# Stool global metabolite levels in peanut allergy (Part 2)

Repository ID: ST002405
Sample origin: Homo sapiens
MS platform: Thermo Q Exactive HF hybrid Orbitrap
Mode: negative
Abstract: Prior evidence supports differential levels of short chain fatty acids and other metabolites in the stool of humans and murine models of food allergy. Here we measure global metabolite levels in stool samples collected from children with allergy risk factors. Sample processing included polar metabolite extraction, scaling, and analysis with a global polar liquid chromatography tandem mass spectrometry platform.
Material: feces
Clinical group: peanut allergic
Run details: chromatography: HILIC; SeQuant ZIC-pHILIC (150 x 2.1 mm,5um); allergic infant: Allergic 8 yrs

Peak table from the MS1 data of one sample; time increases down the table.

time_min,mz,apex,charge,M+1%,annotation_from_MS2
2.70,278.2253,6.7e5,2,38,
2.73,293.1324,1.5e6,2,25,
2.73,280.1247,3.3e5,2,23,
2.77,325.1843,2.3e6,1,13,C18H29O3S-
2.77,311.2955,5.5e5,1,19,
2.77,307.1297,5.1e5,2,29,
2.77,339.2000,4.9e5,1,22,
2.79,311.1688,5.1e6,1,13,
2.79,314.1193,5.8e5,2,33,
2.79,309.2797,3.3e5,1,19,
2.82,283.2643,2.7e7,1,19,
2.82,300.1220,8.8e6,2,29,
2.82,297.1531,3.0e6,1,12,
2.82,269.2487,1.4e6,1,14,
2.82,308.1372,1.3e6,2,28,
2.82,302.1274,5.0e5,2,38,
2.82,307.1115,4.5e5,2,30,
2.82,301.1198,4.3e5,2,38,
2.82,255.3059,3.9e5,1,16,
2.85,255.2330,4.7e7,1,18,
2.85,281.2488,2.4e7,1,18,
2.85,301.1297,1.2e7,2,26,
2.85,309.1272,3.5e6,2,27,
2.85,523.3099,6.8e5,1,28,
2.85,411.1847,4.7e5,1,21,
2.87,308.1195,1.1e7,2,27,
2.87,279.2332,7.5e6,1,12,
2.87,297.2436,2.6e6,1,15,
2.87,315.1271,1.2e6,2,23,
2.87,253.2174,8.3e5,1,16,
2.87,316.1346,8.1e5,2,31,
2.87,331.1914,7.7e5,1,17,
2.87,309.1172,5.4e5,2,26,
2.87,320.1901,4.9e5,1,13,
2.91,299.2594,1.2e7,1,13,
2.91,241.2173,8.9e6,1,12,
2.91,271.2280,1.9e6,1,13,
2.91,267.1512,1.2e6,2,33,
2.91,295.2280,6.3e5,1,13,
2.91,293.1402,4.6e5,2,40,
2.91,303.1965,3.9e5,-,-,
2.91,217.1519,3.6e5,-,-,
2.91,507.3687,3.6e5,1,27,
2.91,269.2123,3.3e5,-,-,
2.93,227.2015,4.2e6,1,9,
2.93,254.1888,6.4e5,2,38,
2.93,266.1888,5.9e5,-,-,
2.93,274.1411,5.3e5,-,-,
2.93,267.1967,4.9e5,2,33,
2.93,213.1857,4.7e5,1,20,
2.93,383.1760,3.9e5,1,25,
2.93,357.2799,3.7e5,1,24,
2.93,371.1894,3.6e5,-,-,
2.93,549.3451,3.4e5,1,32,
2.96,257.1759,2.7e6,1,9,
2.96,311.2229,8.0e5,1,15,
2.96,413.2002,6.0e5,1,25,
2.96,241.1809,3.3e5,-,-,
2.98,199.1700,2.7e6,1,9,
2.98,253.1811,2.1e6,2,27,
2.98,240.1730,2.0e6,2,25,
2.98,275.1942,1.0e6,2,34,
2.98,479.3378,6.9e5,1,33,
2.98,274.1864,6.6e5,-,-,
2.98,239.1199,5.8e5,-,-,
2.98,204.1440,4.0e5,-,-,
3.00,267.1334,7.4e6,2,23,
3.00,239.1653,4.6e6,2,22,
3.00,252.1732,1.5e6,2,33,
3.00,315.2538,7.2e5,1,21,
3.00,230.1598,6.5e5,2,24,
3.00,282.1383,5.7e5,2,31,
3.00,477.3221,4.8e5,1,30,
3.00,276.2018,4.5e5,2,43,
3.00,242.1760,4.0e5,-,-,
3.00,505.3538,3.7e5,-,-,
3.00,453.3220,3.4e5,1,28,
3.00,232.0773,3.3e5,-,-,
3.04,238.1574,2.5e6,2,23,
3.04,262.1862,1.5e6,2,28,
3.04,313.2385,1.1e6,1,17,
3.04,316.1168,6.5e5,-,-,
3.04,203.1362,4.3e5,-,-,
3.07,227.1200,6.2e6,2,21,
3.07,226.1120,1.4e6,2,18,
3.07,255.1332,7.2e5,2,25,
3.07,171.1386,7.0e5,-,-,
3.07,387.2541,4.8e5,1,31,
3.07,249.1784,4.0e5,2,38,
3.07,385.1686,3.6e5,1,26,
3.11,261.1785,4.4e6,2,22,
3.11,294.1482,3.5e6,-,-,
3.11,226.1574,2.3e6,2,20,
3.11,373.2749,1.6e6,1,19,
3.11,228.1604,1.3e6,1,10,
3.11,179.0909,6.0e5,2,25,
3.11,251.1655,5.6e5,-,-,
3.11,523.3638,5.6e5,1,29,
3.11,451.3065,4.4e5,1,26,
3.13,212.1416,4.7e6,2,21,
3.13,156.1149,2.8e6,2,13,
3.13,225.1495,2.4e6,2,23,
3.13,157.1228,2.3e6,1,6,
3.13,260.1706,1.5e6,2,28,
3.13,375.2905,1.3e6,1,21,
3.13,275.1487,1.2e6,2,27,
3.13,237.1494,6.9e5,2,31,
3.13,425.2907,6.5e5,1,25,
3.13,297.1135,6.2e5,1,17,
3.13,283.1914,4.7e5,2,35,
3.16,248.1705,3.0e6,2,22,
3.16,224.1416,1.2e6,2,22,
3.16,248.1293,5.3e5,1,29,
3.16,420.2292,4.4e5,-,-,
3.20,213.1042,4.0e6,2,17,
3.20,214.1447,1.2e6,1,10,
3.23,143.1069,9.3e6,1,5,
3.23,389.2701,5.4e6,1,15,
3.23,200.0962,5.2e5,-,-,
3.23,155.1072,3.6e5,-,-,
3.23,497.3485,3.5e5,1,39,
3.26,275.1309,5.5e6,2,20,
3.26,187.0884,4.0e5,2,17,
3.29,247.1627,7.4e6,2,22,
3.29,246.1547,2.2e6,-,-,
3.29,210.1134,4.8e5,-,-,
3.29,232.1011,4.6e5,-,-,
3.29,193.0883,4.4e5,-,-,
3.32,234.1097,8.0e6,2,20,
3.32,403.2701,2.0e6,1,16,
3.32,313.1081,1.8e6,1,16,
3.32,211.1337,1.8e6,2,22,
3.32,495.3326,8.9e5,1,35,
3.32,213.1493,5.0e5,2,21,
3.32,189.1203,4.1e5,2,24,
3.32,234.6564,3.8e5,-,-,
3.32,276.1603,3.8e5,-,-,
3.32,449.3269,3.3e5,1,39,
3.35,297.1712,3.1e7,2,34,
3.35,257.0819,3.2e6,1,11,
3.35,199.0884,1.1e6,-,-,
3.35,397.2131,8.6e5,1,24,
3.35,187.0066,7.7e5,-,-,
3.38,391.2857,1.6e7,1,16,
3.38,593.3349,1.0e7,1,29,
3.38,200.1288,8.0e6,1,5,
3.38,595.3507,3.7e6,1,35,
3.38,129.1177,7.8e5,-,-,
3.38,379.2124,6.0e5,1,39,
3.38,233.1018,5.1e5,2,29,
3.38,296.2551,3.8e5,2,33,
3.38,240.0745,3.7e5,-,-,
3.42,129.0911,6.7e7,1,5,
3.42,296.1635,4.7e7,2,35,
3.42,305.1871,3.0e7,1,13,
3.42,395.1975,6.7e5,1,31,
3.42,493.3169,5.4e5,1,21,
3.42,142.0992,4.3e5,-,-,
3.45,295.1558,3.0e7,2,30,
3.45,591.3190,8.1e6,1,32,
3.45,199.0760,5.2e6,1,10,
3.45,107.0493,7.5e5,-,-,
3.45,246.6564,6.7e5,-,-,
3.45,218.1416,3.8e5,-,-,
3.45,301.1442,3.5e5,-,-,
3.45,180.0803,3.3e5,-,-,
3.45,283.1280,3.3e5,-,-,
3.48,235.1173,2.1e8,2,27,
3.48,471.2422,1.2e7,1,21,
3.48,236.1152,7.1e6,2,20,
3.48,218.0854,5.7e6,-,-,
3.48,294.1482,3.5e6,2,34,
3.48,243.1711,2.5e6,1,14,
3.48,233.1469,2.5e6,2,26,
3.48,234.1546,1.6e6,-,-,
3.48,589.3037,1.5e6,1,34,
3.48,220.0976,1.4e6,-,-,
3.48,373.0718,7.1e5,-,-,
3.48,469.3174,4.2e5,-,-,
3.48,465.3215,3.5e5,-,-,
3.52,220.1388,4.7e6,2,21,
3.52,235.1816,1.8e6,2,28,
3.52,198.1258,1.7e6,2,20,
3.52,269.1759,1.3e6,2,31,
3.52,405.2644,1.1e6,1,27,
3.52,467.3011,6.4e5,1,28,
3.52,186.0804,6.0e5,-,-,
3.52,199.1334,5.7e5,-,-,
3.52,270.1835,5.5e5,-,-,
3.52,163.0391,5.3e5,-,-,
3.52,221.1467,5.2e5,-,-,
3.52,175.1046,5.2e5,-,-,
3.52,223.1336,4.6e5,-,-,
3.52,241.1441,4.5e5,-,-,
3.52,397.2592,4.5e5,-,-,
3.52,337.1771,4.4e5,-,-,
3.52,221.1014,4.0e5,-,-,
3.52,138.0552,3.9e5,-,-,
3.52,192.0803,3.8e5,-,-,
3.52,235.1623,3.8e5,2,36,
